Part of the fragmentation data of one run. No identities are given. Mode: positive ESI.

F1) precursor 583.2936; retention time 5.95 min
<pre>
355.253[100]
356.254[34]
209.072[12]
123.039[11]
181.079[10]
197.074[9]
325.152[8]
245.147[7]
213.157[7]
137.052[7]
237.102[7]
223.088[7]
179.064[7]
265.097[6]
581.272[6]
195.095[6]
337.152[6]
273.178[6]
165.050[5]
295.146[5]
323.138[5]
455.212[5]
</pre>

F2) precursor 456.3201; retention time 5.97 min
<pre>
456.319[100]
85.026[49]
123.038[37]
277.209[27]
137.091[21]
181.079[20]
121.097[20]
137.054[18]
135.114[16]
179.064[13]
179.101[13]
93.067[12]
193.078[12]
209.074[12]
144.100[11]
267.111[11]
177.084[11]
109.098[10]
278.212[10]
295.144[10]
133.098[10]
147.113[10]
</pre>

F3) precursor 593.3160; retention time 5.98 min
<pre>
180.097[100]
303.162[55]
591.391[25]
343.154[18]
304.166[13]
468.235[11]
123.038[10]
124.074[10]
181.097[9]
344.159[8]
237.102[8]
197.073[7]
255.114[7]
89.058[6]
133.081[6]
137.055[6]
323.139[5]
123.078[5]
469.234[5]
271.109[4]
591.303[4]
113.057[4]
</pre>

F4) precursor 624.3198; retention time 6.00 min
<pre>
622.011[100]
539.991[13]
414.288[12]
477.975[5]
558.001[4]
201.158[4]
339.258[4]
</pre>

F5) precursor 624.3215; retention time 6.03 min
<pre>
622.012[100]
539.992[13]
477.975[6]
</pre>

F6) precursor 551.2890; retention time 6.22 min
<pre>
551.288[100]
453.321[11]
317.202[11]
123.039[8]
137.053[8]
181.078[8]
97.062[6]
263.159[6]
217.154[6]
189.156[6]
147.112[6]
295.109[6]
309.156[5]
135.114[5]
235.162[5]
121.061[5]
165.046[5]
549.280[5]
305.129[5]
471.333[5]
307.140[5]
548.369[5]
</pre>

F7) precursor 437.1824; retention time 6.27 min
<pre>
437.181[100]
435.261[10]
123.040[9]
193.079[7]
209.069[7]
267.115[7]
137.055[6]
237.102[6]
435.217[6]
137.092[5]
175.025[5]
235.123[5]
251.080[5]
123.076[5]
181.076[4]
177.086[4]
349.194[4]
109.062[4]
151.072[4]
163.067[4]
303.117[3]
192.102[3]
</pre>

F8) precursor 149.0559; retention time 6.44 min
<pre>
105.031[100]
77.037[32]
149.056[20]
106.035[9]
95.047[9]
</pre>

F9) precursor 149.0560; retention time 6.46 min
<pre>
105.031[100]
77.037[32]
95.047[14]
149.056[12]
106.034[7]
</pre>

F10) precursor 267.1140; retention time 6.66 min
<pre>
186.217[100]
123.076[25]
109.062[25]
119.083[25]
105.067[24]
209.074[23]
93.069[19]
121.100[19]
107.083[18]
157.011[18]
175.024[17]
95.048[16]
187.218[16]
147.114[15]
91.053[15]
159.111[15]
123.039[14]
265.099[13]
133.097[13]
184.199[13]
95.081[12]
137.093[12]
</pre>

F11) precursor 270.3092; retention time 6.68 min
<pre>
270.309[100]
186.217[34]
187.221[4]
102.125[4]
184.202[3]
123.077[2]
</pre>

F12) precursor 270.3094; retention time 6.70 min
<pre>
270.309[100]
186.217[32]
187.222[5]
102.125[4]
184.201[3]
</pre>

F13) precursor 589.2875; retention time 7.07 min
<pre>
299.133[100]
180.099[44]
123.039[30]
300.137[29]
181.078[28]
329.151[20]
301.146[18]
137.055[17]
303.164[16]
209.073[15]
255.117[15]
464.208[15]
139.071[15]
197.074[13]
271.104[12]
195.093[11]
113.057[11]
237.104[11]
111.078[10]
253.135[10]
465.216[9]
123.077[8]
</pre>

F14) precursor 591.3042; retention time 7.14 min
<pre>
301.148[100]
180.099[38]
302.152[20]
303.163[19]
466.224[14]
299.135[9]
467.228[5]
181.103[5]
</pre>

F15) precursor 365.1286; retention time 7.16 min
<pre>
365.127[100]
123.077[10]
363.169[9]
243.094[7]
123.040[7]
157.012[6]
121.099[6]
175.024[6]
109.099[5]
193.078[5]
237.107[4]
277.133[4]
119.082[4]
121.062[4]
221.108[4]
135.115[4]
203.097[4]
165.053[4]
363.244[4]
161.130[4]
207.052[3]
307.148[3]
</pre>

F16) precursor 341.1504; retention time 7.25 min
<pre>
105.031[100]
163.073[54]
209.075[45]
97.064[27]
121.061[14]
123.040[14]
153.052[13]
341.149[11]
111.081[10]
139.004[10]
137.097[10]
193.080[9]
197.080[9]
183.060[9]
123.076[9]
255.115[9]
211.089[8]
237.147[8]
122.065[8]
137.057[8]
143.085[8]
109.100[8]
</pre>

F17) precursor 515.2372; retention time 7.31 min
<pre>
197.075[100]
181.081[82]
209.074[79]
512.314[78]
267.116[76]
237.106[65]
195.094[58]
123.039[56]
253.099[52]
251.121[47]
513.317[41]
271.108[40]
239.082[39]
137.054[39]
97.063[37]
139.071[37]
193.080[36]
513.256[36]
123.077[36]
255.116[35]
179.065[34]
295.147[33]
</pre>

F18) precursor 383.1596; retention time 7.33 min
<pre>
209.075[100]
223.091[87]
123.039[84]
123.079[73]
255.116[70]
381.185[62]
197.077[61]
95.045[60]
383.161[47]
177.085[47]
193.079[45]
151.145[44]
267.118[43]
165.048[42]
181.080[42]
121.061[40]
139.112[39]
95.083[38]
121.099[38]
195.100[37]
111.042[36]
251.080[36]
</pre>

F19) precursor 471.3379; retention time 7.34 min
<pre>
471.338[100]
209.074[43]
123.078[28]
189.161[26]
317.208[24]
123.038[23]
197.074[20]
468.288[19]
468.789[19]
179.102[17]
267.115[17]
121.099[16]
139.070[15]
121.061[14]
137.058[14]
135.114[14]
119.084[13]
281.135[13]
181.082[13]
283.107[13]
153.088[12]
173.129[11]
</pre>

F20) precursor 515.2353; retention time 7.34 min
<pre>
123.039[100]
181.080[68]
255.117[63]
512.312[53]
137.054[50]
209.074[46]
195.096[41]
267.115[41]
179.065[39]
512.810[39]
237.104[37]
513.310[33]
211.089[32]
193.079[32]
311.139[31]
197.073[29]
239.084[27]
281.131[25]
137.090[24]
153.052[24]
309.164[24]
163.108[24]
</pre>

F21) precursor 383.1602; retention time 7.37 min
<pre>
179.064[100]
123.078[93]
165.089[81]
209.074[78]
121.061[76]
255.116[76]
179.103[68]
381.179[62]
183.060[55]
137.055[53]
163.069[44]
237.108[43]
207.096[42]
109.101[40]
139.072[40]
210.078[39]
193.074[38]
123.042[35]
149.056[35]
149.130[35]
383.161[35]
95.084[33]
</pre>

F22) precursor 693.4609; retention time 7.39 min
<pre>
693.462[100]
123.037[5]
137.052[3]
345.146[3]
329.153[3]
403.186[3]
255.116[2]
181.078[2]
209.074[2]
295.146[2]
211.089[2]
223.089[2]
197.075[2]
369.180[2]
281.134[2]
165.087[2]
193.082[2]
397.170[2]
139.072[2]
123.078[2]
353.150[2]
363.173[1]
</pre>

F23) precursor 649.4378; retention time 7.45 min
<pre>
649.438[100]
123.040[6]
329.152[4]
137.055[3]
345.141[3]
255.114[3]
223.091[3]
237.109[2]
295.110[2]
251.121[2]
123.078[2]
197.075[2]
125.059[2]
169.083[2]
115.074[2]
165.051[2]
295.142[2]
293.133[2]
179.064[2]
647.318[2]
209.073[2]
311.148[2]
</pre>

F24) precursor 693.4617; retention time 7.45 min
<pre>
693.463[100]
123.038[11]
209.074[8]
255.117[5]
197.076[5]
329.155[5]
137.057[4]
181.080[4]
221.111[4]
293.127[4]
357.146[4]
223.089[4]
179.065[4]
283.107[4]
271.113[4]
251.115[3]
341.153[3]
691.379[3]
211.090[3]
237.103[3]
177.084[3]
193.077[3]
</pre>

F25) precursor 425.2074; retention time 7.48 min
<pre>
223.092[100]
123.076[97]
137.054[96]
123.040[94]
237.104[93]
251.120[88]
181.080[86]
209.076[86]
179.098[79]
109.099[74]
423.193[71]
235.125[69]
163.070[67]
179.064[67]
123.117[66]
195.096[61]
221.109[60]
139.072[58]
89.060[55]
365.173[51]
165.085[51]
135.115[48]
</pre>

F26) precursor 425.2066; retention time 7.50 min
<pre>
179.066[100]
237.106[88]
181.080[82]
123.038[80]
123.078[79]
193.080[72]
179.103[61]
295.147[57]
109.099[57]
137.056[55]
139.073[52]
223.089[52]
113.059[49]
183.058[49]
209.073[49]
235.127[45]
425.208[40]
125.018[40]
197.077[37]
121.097[36]
151.109[36]
165.049[34]
</pre>

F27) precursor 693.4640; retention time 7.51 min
<pre>
693.465[100]
123.039[11]
197.075[10]
255.113[7]
691.387[6]
691.337[6]
329.151[6]
253.101[6]
181.081[5]
283.114[5]
251.125[5]
179.101[5]
193.080[5]
237.103[5]
137.055[4]
279.150[4]
379.171[4]
391.202[4]
123.079[4]
311.143[4]
341.150[4]
395.169[3]
</pre>

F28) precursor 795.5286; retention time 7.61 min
<pre>
795.530[100]
237.106[3]
123.041[3]
137.055[3]
255.120[2]
197.077[2]
181.083[2]
329.151[2]
297.128[2]
195.097[2]
295.148[2]
223.092[2]
271.114[2]
477.225[2]
97.062[2]
211.090[2]
123.077[1]
793.410[1]
397.173[1]
267.113[1]
235.129[1]
385.175[1]
</pre>

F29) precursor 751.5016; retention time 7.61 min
<pre>
751.504[100]
123.039[5]
209.075[3]
181.081[3]
137.052[2]
123.078[2]
255.115[2]
329.153[2]
195.095[2]
197.076[2]
211.088[2]
179.100[2]
403.184[2]
223.089[1]
177.087[1]
749.395[1]
325.157[1]
97.063[1]
253.136[1]
267.114[1]
341.148[1]
415.187[1]
</pre>

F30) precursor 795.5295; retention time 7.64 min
<pre>
795.530[100]
123.039[2]
193.081[2]
403.186[2]
195.096[2]
209.073[1]
137.056[1]
237.111[1]
251.119[1]
283.109[1]
99.042[1]
179.108[1]
267.115[1]
123.080[1]
329.148[1]
269.130[1]
793.381[1]
253.133[1]
415.186[1]
255.119[1]
793.449[1]
181.083[1]
</pre>

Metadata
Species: Homo sapiens
Instrument: maXis
Material: feces (swab extract)
Extract: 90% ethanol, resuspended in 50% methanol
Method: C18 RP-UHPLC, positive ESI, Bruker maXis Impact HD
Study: feeding study
